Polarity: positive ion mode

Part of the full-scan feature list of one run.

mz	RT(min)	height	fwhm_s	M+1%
335.056	5.96	5.0e1	8	-
506.063	5.96	4.4e1	4	-
363.997	5.96	3.7e1	4	-
663.265	5.96	3.0e1	8	-
506.169	5.96	3.0e1	3	-
459.131	5.97	1.2e2	4	-
138.129	5.97	9.5e1	3	-
550.043	5.97	9.1e1	5	-
252.108	5.97	8.3e1	4	-
532.041	5.97	7.2e1	4	-
489.137	5.97	6.9e1	3	-
414.159	5.97	6.9e1	3	-
234.097	5.97	5.8e1	5	-
457.089	5.97	4.9e1	3	-
545.060	5.98	1.3e2	3	-
586.086	5.98	7.3e1	4	-
552.042	5.98	6.8e1	5	-
231.975	5.98	4.1e1	4	-
547.055	5.99	5.5e1	4	-
407.093	6.00	6.9e1	4	-
543.211	6.01	3.6e1	2	-
141.962	6.05	8.4e1	7	-
177.057	6.08	5.9e1	7	-
663.265	6.08	3.5e1	3	52
601.134	6.08	3.1e1	5	-
371.091	6.08	3.1e1	4	-
599.129	6.09	5.8e1	4	-
156.989	6.09	3.2e1	4	-
186.980	6.10	7.1e1	5	19
112.016	6.11	1.2e2	4	-
111.522	6.11	4.4e1	3	-
665.283	6.12	5.6e1	4	-
575.178	6.15	4.8e1	4	-
297.083	6.17	3.5e1	18	-
207.064	6.17	3.3e1	5	-
823.344	6.17	3.0e1	3	-
156.989	6.18	3.4e1	5	-
114.961	6.19	4.3e1	11	-
100.961	6.21	3.3e1	8	-
178.991	6.22	5.6e1	49	-
575.181	6.25	4.7e1	3	-
140.997	6.26	7.0e1	3	-
209.155	6.26	4.5e1	3	-
191.142	6.26	3.7e1	4	-
133.976	6.27	5.4e1	67	-
677.289	6.28	5.4e1	3	-
177.054	6.28	5.1e1	21	-
142.991	6.28	4.7e1	5	-
679.289	6.28	3.8e1	5	-
661.281	6.29	3.0e1	4	-
119.959	6.30	3.3e1	25	-
161.097	6.32	1.0e2	4	-
163.112	6.32	9.6e1	3	19
231.975	6.32	9.4e1	5	-
125.966	6.32	7.3e1	164	-
363.103	6.32	4.7e1	3	-
133.102	6.32	4.6e1	2	-
565.178	6.32	3.4e1	2	-
191.144	6.33	1.1e2	4	-
408.988	6.33	9.8e1	3	-
601.126	6.33	7.4e1	4	-
189.093	6.33	7.0e1	4	-
410.988	6.33	4.2e1	5	-
596.125	6.33	3.8e1	3	-
233.972	6.33	3.8e1	3	-
401.039	6.33	3.4e1	3	-
631.279	6.33	1.3e2	4	38
154.968	6.33	8.4e1	93	-
145.954	6.34	8.9e1	4	-
141.959	6.34	7.2e1	50	-
100.960	6.34	3.7e1	20	-
133.979	6.35	5.0e1	4	-
725.264	6.36	4.1e1	4	-
141.984	6.36	3.5e1	4	-
140.995	6.37	1.0e2	19	-
108.963	6.38	3.8e1	65	-
679.295	6.39	4.9e1	4	48
142.988	6.41	4.2e1	5	-
128.954	6.41	3.7e1	16	-
119.958	6.43	3.5e1	12	-
559.206	6.44	5.6e1	6	-
139.990	6.45	6.6e1	16	-
615.122	6.45	3.5e1	7	50
140.991	6.47	9.5e1	5	-
297.082	6.48	3.6e1	7	28
114.958	6.49	5.0e1	13	-
649.288	6.51	5.0e1	3	-
142.988	6.51	4.7e1	4	-
178.990	6.52	5.5e1	15	-
297.087	6.52	3.1e1	5	-
186.978	6.55	8.4e1	5	-
599.132	6.55	3.9e1	4	-
179.107	6.57	4.2e1	2	-
297.077	6.58	3.0e1	6	-
128.952	6.60	3.1e1	8	-
695.256	6.63	5.7e1	3	30
645.253	6.63	5.0e1	4	33
177.057	6.63	4.7e1	12	15
142.992	6.64	5.3e1	6	-
695.264	6.64	4.9e1	5	35
